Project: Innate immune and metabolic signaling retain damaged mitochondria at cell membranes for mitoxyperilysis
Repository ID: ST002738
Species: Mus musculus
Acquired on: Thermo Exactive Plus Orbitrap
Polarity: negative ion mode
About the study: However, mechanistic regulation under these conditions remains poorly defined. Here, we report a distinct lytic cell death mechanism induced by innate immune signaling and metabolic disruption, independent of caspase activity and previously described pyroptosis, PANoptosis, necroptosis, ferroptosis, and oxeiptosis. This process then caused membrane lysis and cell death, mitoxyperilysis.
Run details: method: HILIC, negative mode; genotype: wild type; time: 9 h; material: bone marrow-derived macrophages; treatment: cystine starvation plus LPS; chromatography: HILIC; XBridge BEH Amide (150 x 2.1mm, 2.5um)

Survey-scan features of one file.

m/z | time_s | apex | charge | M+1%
166.0145 | 583 | 2.8e4 | - | -
507.2721 | 585 | 4.7e5 | 1 | 23
71.0498 | 585 | 2.6e5 | - | -
394.1441 | 585 | 2.2e5 | - | -
384.7179 | 585 | 1.4e5 | - | -
430.1207 | 585 | 1.4e5 | - | -
330.7535 | 585 | 1.3e5 | - | -
444.6734 | 585 | 1.2e5 | - | -
82.9539 | 585 | 1.0e5 | - | -
442.6765 | 585 | 9.0e4 | - | -
138.0196 | 585 | 8.3e4 | - | -
69.0341 | 585 | 6.8e4 | - | -
284.2673 | 585 | 6.6e4 | - | -
400.1183 | 585 | 4.7e4 | - | -
301.0513 | 585 | 4.2e4 | - | -
198.1135 | 585 | 4.2e4 | - | -
145.0142 | 585 | 4.1e4 | - | -
140.0352 | 585 | 3.9e4 | - | -
846.5077 | 585 | 3.3e4 | - | -
211.0974 | 585 | 3.2e4 | - | -
173.1182 | 585 | 2.8e4 | - | -
373.0993 | 587 | 6.2e5 | - | -
353.1175 | 587 | 3.8e5 | 1 | 19
83.9911 | 587 | 2.7e5 | - | -
772.5322 | 587 | 2.5e5 | 1 | 44
774.5487 | 587 | 2.3e5 | 1 | 54
204.0664 | 587 | 2.2e5 | - | -
121.9440 | 587 | 1.8e5 | - | -
187.0975 | 587 | 1.8e5 | - | -
375.0962 | 587 | 1.7e5 | - | -
389.0941 | 587 | 1.6e5 | - | -
495.2722 | 587 | 1.4e5 | - | -
390.1703 | 587 | 1.3e5 | - | -
130.0132 | 587 | 1.1e5 | - | -
169.8336 | 587 | 7.9e4 | - | -
426.1469 | 587 | 7.4e4 | - | -
101.0066 | 587 | 7.0e4 | - | -
94.0297 | 587 | 6.9e4 | - | -
400.1011 | 587 | 5.2e4 | - | -
162.0196 | 587 | 4.9e4 | - | -
236.0327 | 587 | 4.7e4 | - | -
213.1130 | 587 | 3.8e4 | - | -
141.9968 | 587 | 3.8e4 | - | -
95.0250 | 587 | 3.8e4 | - | -
333.0621 | 590 | 6.0e5 | - | -
134.0472 | 590 | 5.6e5 | - | -
748.5328 | 590 | 4.8e5 | 1 | 48
746.5148 | 590 | 3.4e5 | 1 | 52
483.2723 | 590 | 2.9e5 | 1 | 24
750.5490 | 590 | 2.9e5 | 1 | 42
356.1032 | 590 | 2.1e5 | - | -
125.8991 | 590 | 1.7e5 | - | -
146.0247 | 590 | 1.5e5 | - | -
295.0754 | 590 | 1.5e5 | - | -
296.0821 | 590 | 1.4e5 | - | -
351.1382 | 590 | 1.4e5 | - | -
167.8366 | 590 | 1.1e5 | - | -
333.0565 | 590 | 7.7e4 | - | -
255.1134 | 590 | 5.3e4 | - | -
335.0871 | 590 | 5.0e4 | - | -
245.1391 | 590 | 4.9e4 | - | -
274.1114 | 590 | 4.4e4 | - | -
127.0167 | 590 | 3.9e4 | - | -
203.0925 | 590 | 3.9e4 | - | -
473.2176 | 590 | 3.7e4 | - | -
138.8900 | 590 | 3.5e4 | - | -
722.5151 | 592 | 6.4e5 | 1 | 42
481.2567 | 592 | 5.7e5 | 1 | 23
279.0564 | 592 | 4.4e5 | 1 | 10
820.5655 | 592 | 3.1e5 | 1 | 48
176.0386 | 592 | 2.4e5 | - | -
241.0827 | 592 | 1.2e5 | - | -
137.8917 | 592 | 1.1e5 | - | -
112.0404 | 592 | 4.9e4 | - | -
227.1287 | 592 | 4.9e4 | - | -
295.1185 | 592 | 4.4e4 | - | -
245.0428 | 592 | 3.9e4 | - | -
766.5427 | 595 | 1.7e5 | 1 | 46
792.5348 | 595 | 1.4e5 | - | -
724.5317 | 595 | 9.5e4 | 1 | 58
794.5504 | 597 | 4.6e5 | 1 | 48
135.8947 | 597 | 3.8e5 | - | -
279.1112 | 597 | 1.9e5 | - | -
726.5467 | 597 | 1.6e5 | 1 | 56
148.0437 | 597 | 1.5e5 | - | -
142.0509 | 597 | 1.4e5 | - | -
698.5153 | 597 | 1.1e5 | - | -
818.5944 | 597 | 1.1e5 | - | -
356.2188 | 597 | 8.7e4 | - | -
170.0822 | 597 | 7.8e4 | - | -
564.2501 | 597 | 7.5e4 | - | -
277.1189 | 597 | 7.4e4 | - | -
780.5712 | 597 | 7.3e4 | - | -
852.5102 | 597 | 7.2e4 | - | -
780.5348 | 597 | 5.6e4 | - | -
226.0308 | 597 | 4.3e4 | - | -
752.5403 | 597 | 4.3e4 | - | -
297.2433 | 597 | 2.9e4 | - | -
700.5311 | 600 | 6.3e5 | 1 | 36
742.5410 | 600 | 4.8e5 | 1 | 47
766.5193 | 600 | 4.5e5 | 1 | 40
169.9917 | 600 | 3.8e5 | - | -
270.1165 | 600 | 3.1e5 | 1 | 13
381.1488 | 600 | 1.8e5 | 1 | 23
87.0449 | 600 | 1.7e5 | - | -
132.9001 | 600 | 1.5e5 | - | -
378.1491 | 600 | 1.2e5 | - | -
672.4982 | 600 | 1.1e5 | - | -
728.5627 | 600 | 1.0e5 | 1 | 48
417.1253 | 600 | 6.0e4 | - | -
792.5788 | 600 | 5.0e4 | - | -
800.5002 | 600 | 4.1e4 | - | -
256.1009 | 600 | 4.0e4 | - | -
242.0779 | 600 | 3.3e4 | - | -
333.1112 | 600 | 3.1e4 | - | -
498.2888 | 602 | 6.3e5 | 1 | 27
740.5020 | 602 | 2.4e5 | 1 | 47
376.1335 | 602 | 2.0e5 | - | -
768.5348 | 602 | 1.8e5 | 1 | 52
714.5101 | 602 | 8.3e4 | - | -
716.5258 | 604 | 3.4e5 | 1 | 41
744.5574 | 604 | 2.5e5 | 1 | 44
528.2723 | 604 | 1.4e5 | - | -
412.1101 | 604 | 1.4e5 | - | -
483.3183 | 604 | 7.4e4 | - | -
306.0934 | 604 | 6.0e4 | - | -
414.1069 | 604 | 5.3e4 | - | -
219.0873 | 604 | 5.0e4 | - | -
379.1874 | 604 | 4.5e4 | - | -
739.5544 | 607 | 2.9e5 | 1 | 45
526.1645 | 607 | 2.7e5 | 1 | 26
688.4945 | 607 | 1.2e5 | 1 | 43
506.2882 | 607 | 1.1e5 | - | -
763.6008 | 607 | 7.4e4 | - | -
819.6176 | 607 | 7.0e4 | - | -
113.0608 | 607 | 3.7e4 | - | -
154.0369 | 607 | 3.5e4 | - | -
201.8020 | 607 | 3.3e4 | - | -
206.0402 | 609 | 3.1e5 | - | -
793.6028 | 609 | 3.5e4 | - | -
161.8422 | 609 | 3.4e4 | - | -
284.7743 | 609 | 3.2e4 | - | -
446.6707 | 609 | 2.9e4 | - | -
89.0243 | 612 | 7.5e5 | - | -
424.1545 | 612 | 3.9e5 | 1 | 19
460.1310 | 612 | 1.3e5 | - | -
462.1281 | 612 | 4.8e4 | - | -
357.0714 | 614 | 8.3e5 | 1 | 14
765.5721 | 614 | 3.7e5 | 1 | 45
751.5561 | 614 | 1.5e5 | 1 | 33
335.1610 | 614 | 9.7e4 | - | -
789.6156 | 614 | 7.4e4 | 1 | 45
763.5565 | 614 | 6.9e4 | - | -
384.0901 | 614 | 6.8e4 | - | -
764.5605 | 614 | 5.6e4 | - | -
307.1120 | 617 | 9.1e5 | - | -
795.4985 | 617 | 7.7e5 | 1 | 48
233.1544 | 617 | 1.8e5 | - | -
343.0886 | 617 | 1.2e5 | - | -
151.0612 | 617 | 8.4e4 | - | -
115.0764 | 617 | 7.2e4 | - | -
199.0975 | 617 | 6.3e4 | - | -
263.0524 | 617 | 5.9e4 | - | -
831.5891 | 617 | 5.5e4 | - | -
345.0858 | 617 | 4.8e4 | - | -
149.0276 | 617 | 4.7e4 | - | -
161.0818 | 617 | 3.7e4 | - | -
184.0614 | 617 | 2.9e4 | - | -
687.5438 | 619 | 9.0e5 | 1 | 39
735.5232 | 619 | 3.9e5 | 1 | 41
238.0308 | 619 | 2.1e5 | - | -
853.4584 | 619 | 1.5e5 | 1 | 41
445.2123 | 619 | 1.3e5 | - | -
348.1563 | 619 | 9.7e4 | - | -
169.0869 | 619 | 9.6e4 | - | -
759.5691 | 619 | 9.2e4 | - | -
799.4911 | 619 | 7.2e4 | - | -
129.0921 | 619 | 5.9e4 | - | -
199.1339 | 619 | 4.1e4 | - | -
384.1328 | 619 | 3.1e4 | - | -
189.1131 | 619 | 2.8e4 | - | -
169.0636 | 619 | 2.7e4 | - | -
723.5234 | 621 | 5.0e5 | 1 | 40
747.5671 | 621 | 1.3e5 | 1 | 39
281.2482 | 621 | 1.3e5 | - | -
289.1225 | 621 | 8.1e4 | - | -
496.2962 | 621 | 5.7e4 | - | -
281.1028 | 621 | 3.6e4 | - | -
202.1084 | 624 | 2.6e5 | 1 | 11
733.5521 | 624 | 2.5e5 | 1 | 40
202.0543 | 624 | 1.7e5 | - | -
767.4679 | 624 | 1.1e5 | - | -
301.1071 | 624 | 6.8e4 | - | -
478.2934 | 624 | 3.3e4 | - | -
269.2483 | 624 | 3.1e4 | - | -
73.0291 | 626 | 8.4e5 | - | -
448.3065 | 626 | 5.7e5 | 1 | 26
300.0672 | 626 | 8.0e4 | - | -
484.2831 | 626 | 7.7e4 | - | -
231.0806 | 626 | 7.3e4 | - | -
659.5135 | 626 | 7.3e4 | 1 | 44
424.1038 | 626 | 6.1e4 | - | -
352.1222 | 626 | 3.3e4 | - | -
324.1999 | 626 | 3.3e4 | - | -
108.0454 | 626 | 2.7e4 | - | -
263.0437 | 629 | 9.2e5 | 1 | 9
261.0911 | 629 | 8.9e5 | 1 | 8
255.2326 | 629 | 4.0e5 | 1 | 17
157.1233 | 629 | 2.8e5 | - | -
101.0607 | 629 | 1.9e5 | - | -
410.1520 | 629 | 1.5e5 | - | -
236.0926 | 629 | 1.3e5 | - | -
434.3039 | 629 | 1.0e5 | - | -
206.0821 | 629 | 9.1e4 | - | -
470.2807 | 629 | 8.9e4 | - | -
323.1068 | 629 | 6.9e4 | - | -
227.0671 | 629 | 6.5e4 | - | -
297.0677 | 629 | 5.1e4 | - | -
268.8006 | 631 | 5.9e5 | - | -
270.7976 | 631 | 3.7e5 | - | -
266.8036 | 631 | 3.2e5 | - | -
374.1754 | 631 | 1.9e5 | - | -
326.7593 | 631 | 1.1e5 | - | -
328.7563 | 631 | 8.9e4 | - | -
412.1489 | 631 | 4.9e4 | - | -
314.1717 | 631 | 4.7e4 | - | -
249.0877 | 631 | 4.5e4 | - | -
330.7534 | 631 | 4.4e4 | - | -
210.9315 | 631 | 3.2e4 | - | -
103.0401 | 634 | 9.0e5 | 1 | 3
251.0922 | 634 | 3.0e5 | - | -
449.2039 | 634 | 2.5e5 | 1 | 21
492.3453 | 634 | 1.5e5 | 1 | 30
542.3373 | 634 | 1.3e5 | - | -
122.0611 | 634 | 1.2e5 | - | -
630.3884 | 634 | 1.1e5 | - | -
272.7946 | 634 | 1.1e5 | - | -
485.1802 | 634 | 6.2e4 | - | -
384.7181 | 634 | 4.6e4 | - | -
386.7150 | 634 | 4.4e4 | - | -
832.5157 | 636 | 1.3e5 | - | -
194.9057 | 636 | 9.8e4 | - | -
172.0978 | 636 | 8.0e4 | - | -
372.2139 | 636 | 6.2e4 | - | -
329.1903 | 636 | 5.3e4 | - | -
162.8391 | 636 | 3.9e4 | - | -
444.6734 | 636 | 3.5e4 | - | -
847.6510 | 638 | 2.6e5 | 1 | 51
406.1982 | 638 | 1.8e5 | 1 | 20
442.1748 | 638 | 1.1e5 | - | -
893.5584 | 638 | 7.5e4 | - | -
440.1826 | 638 | 7.5e4 | - | -
298.0697 | 638 | 6.7e4 | - | -
276.9775 | 638 | 5.7e4 | - | -
219.0872 | 638 | 5.6e4 | - | -
159.8451 | 638 | 4.1e4 | - | -
321.0908 | 638 | 3.7e4 | - | -
198.9543 | 638 | 3.4e4 | - | -
820.5155 | 638 | 3.3e4 | - | -
196.0284 | 638 | 3.2e4 | - | -
249.0627 | 641 | 6.9e5 | - | -
166.0179 | 641 | 3.1e5 | - | -
837.5525 | 641 | 2.5e5 | 1 | 37
808.5162 | 641 | 1.9e5 | 1 | 50
578.3021 | 641 | 1.8e5 | - | -
895.5741 | 641 | 1.7e5 | - | -
806.5005 | 641 | 1.1e5 | - | -
819.6179 | 641 | 1.0e5 | 1 | 47
897.5920 | 641 | 7.5e4 | - | -
227.2015 | 641 | 6.4e4 | - | -
580.2989 | 641 | 6.3e4 | - | -
871.6951 | 641 | 5.4e4 | - | -
229.0286 | 641 | 4.6e4 | - | -
242.1034 | 641 | 4.4e4 | - | -
697.3601 | 641 | 3.2e4 | - | -
462.2570 | 641 | 2.9e4 | - | -
514.3063 | 643 | 4.9e5 | - | -
869.5592 | 643 | 4.2e5 | 1 | 52
871.5743 | 643 | 2.1e5 | 1 | 56
522.2724 | 643 | 1.8e5 | - | -
867.5435 | 643 | 1.3e5 | - | -
143.1077 | 643 | 1.1e5 | - | -
782.5009 | 643 | 1.1e5 | 1 | 68
157.0870 | 643 | 8.7e4 | - | -
897.5545 | 643 | 7.8e4 | - | -
821.6337 | 643 | 7.6e4 | 1 | 60
463.2645 | 643 | 6.7e4 | - | -
260.1532 | 643 | 5.0e4 | - | -
793.6024 | 643 | 3.9e4 | - | -
881.5221 | 646 | 3.1e5 | 1 | 53
813.5512 | 646 | 3.0e5 | - | -
765.5717 | 646 | 2.5e5 | 1 | 50
784.5168 | 646 | 2.4e5 | - | -
520.2569 | 646 | 2.2e5 | - | -
293.1140 | 646 | 2.0e5 | - | -
185.1117 | 646 | 1.5e5 | - | -
843.5437 | 646 | 1.4e5 | - | -
74.0244 | 646 | 8.5e4 | - | -
586.3646 | 646 | 7.6e4 | - | -
228.0431 | 646 | 7.3e4 | - | -
252.0876 | 646 | 6.8e4 | - | -
789.6147 | 646 | 6.3e4 | - | -
274.0073 | 646 | 6.2e4 | - | -
227.0131 | 646 | 4.4e4 | - | -
899.5686 | 646 | 3.6e4 | - | -
183.1026 | 646 | 3.3e4 | - | -
158.0823 | 648 | 7.4e5 | 1 | 6
687.5441 | 648 | 4.5e5 | 1 | 43
795.4984 | 648 | 4.4e5 | 1 | 36
871.5384 | 648 | 3.6e5 | 1 | 55
134.8660 | 648 | 3.5e5 | - | -
450.2987 | 648 | 2.6e5 | - | -
416.1284 | 648 | 2.2e5 | 1 | 21
524.2779 | 648 | 1.2e5 | - | -
735.5232 | 648 | 1.2e5 | - | -
572.3490 | 648 | 1.0e5 | - | -
185.0819 | 648 | 1.0e5 | - | -
289.0867 | 648 | 8.8e4 | - | -
853.4585 | 648 | 7.1e4 | - | -
526.2932 | 648 | 6.5e4 | - | -
240.0278 | 648 | 6.3e4 | - | -
845.5604 | 648 | 5.2e4 | - | -
452.1051 | 648 | 4.9e4 | - | -
401.2464 | 648 | 4.7e4 | - | -
213.1859 | 648 | 3.9e4 | - | -
205.1596 | 648 | 3.7e4 | - | -
245.1391 | 648 | 3.6e4 | - | -
213.1495 | 648 | 3.5e4 | - | -
276.0044 | 648 | 3.5e4 | - | -
188.0353 | 648 | 3.3e4 | - | -
184.0978 | 648 | 2.9e4 | - | -
723.5233 | 651 | 2.4e5 | 1 | 39
873.5545 | 651 | 2.1e5 | 1 | 53
597.3045 | 651 | 1.9e5 | 1 | 31
500.2778 | 651 | 1.7e5 | - | -
855.5071 | 651 | 1.5e5 | - | -
149.0607 | 651 | 7.9e4 | - | -
185.1546 | 651 | 4.8e4 | - | -
144.0666 | 651 | 4.7e4 | - | -
449.2486 | 651 | 4.2e4 | - | -
773.5200 | 651 | 4.0e4 | - | -
61.0175 | 653 | 7.8e5 | - | -
758.5012 | 653 | 6.2e5 | 1 | 42
616.2932 | 653 | 6.0e5 | - | -
812.5482 | 653 | 5.8e5 | - | -
762.5232 | 653 | 4.2e5 | 1 | 15
494.2414 | 653 | 3.8e5 | 1 | 22
709.5076 | 653 | 3.5e5 | 1 | 46
618.2899 | 653 | 3.3e5 | - | -
134.0611 | 653 | 3.2e5 | - | -
283.2639 | 653 | 3.1e5 | - | -
508.3397 | 653 | 2.9e5 | - | -
164.0354 | 653 | 2.2e5 | - | -
746.4995 | 653 | 2.0e5 | 1 | 41
356.0900 | 653 | 1.5e5 | - | -
847.5750 | 653 | 1.4e5 | 1 | 66
785.5202 | 653 | 1.4e5 | - | -
171.1026 | 653 | 1.0e5 | - | -
158.9390 | 653 | 1.0e5 | - | -
674.2527 | 653 | 9.8e4 | - | -
307.0975 | 653 | 8.9e4 | - | -
375.2304 | 653 | 8.2e4 | - | -
129.0921 | 653 | 8.1e4 | - | -
819.5415 | 653 | 6.8e4 | - | -
314.1719 | 653 | 6.1e4 | - | -
307.0761 | 653 | 6.1e4 | - | -
199.1702 | 653 | 5.9e4 | - | -
776.5383 | 653 | 5.5e4 | - | -
845.5230 | 653 | 4.4e4 | - | -
844.4923 | 653 | 4.3e4 | - | -
216.1239 | 653 | 3.9e4 | - | -
213.1132 | 653 | 3.8e4 | - | -
285.1258 | 653 | 3.7e4 | - | -
234.1579 | 653 | 3.6e4 | - | -
730.4683 | 653 | 3.6e4 | - | -
303.2327 | 653 | 3.4e4 | - | -
339.1998 | 653 | 2.9e4 | - | -
158.1267 | 653 | 2.7e4 | - | -
732.4840 | 655 | 9.0e5 | 1 | 44
544.3166 | 655 | 3.7e5 | - | -
580.3621 | 655 | 2.5e5 | 1 | 34
614.2775 | 655 | 1.6e5 | - | -
821.5576 | 655 | 1.6e5 | 1 | 41
571.2891 | 655 | 1.6e5 | - | -
847.5385 | 655 | 1.2e5 | - | -
616.2745 | 655 | 9.8e4 | - | -
301.1208 | 655 | 6.3e4 | - | -
294.1789 | 655 | 4.0e4 | - | -
358.0874 | 655 | 4.0e4 | - | -
213.0556 | 655 | 4.0e4 | - | -
241.2171 | 655 | 3.6e4 | - | -
154.0510 | 655 | 2.8e4 | - | -
833.5209 | 658 | 8.1e5 | - | -
291.1018 | 658 | 1.1e5 | - | -
171.1390 | 658 | 1.0e5 | - | -
849.5551 | 658 | 7.8e4 | 1 | 62
476.2777 | 658 | 6.5e4 | - | -
124.9914 | 658 | 5.9e4 | - | -
800.5477 | 658 | 4.8e4 | - | -
720.4846 | 658 | 4.5e4 | - | -
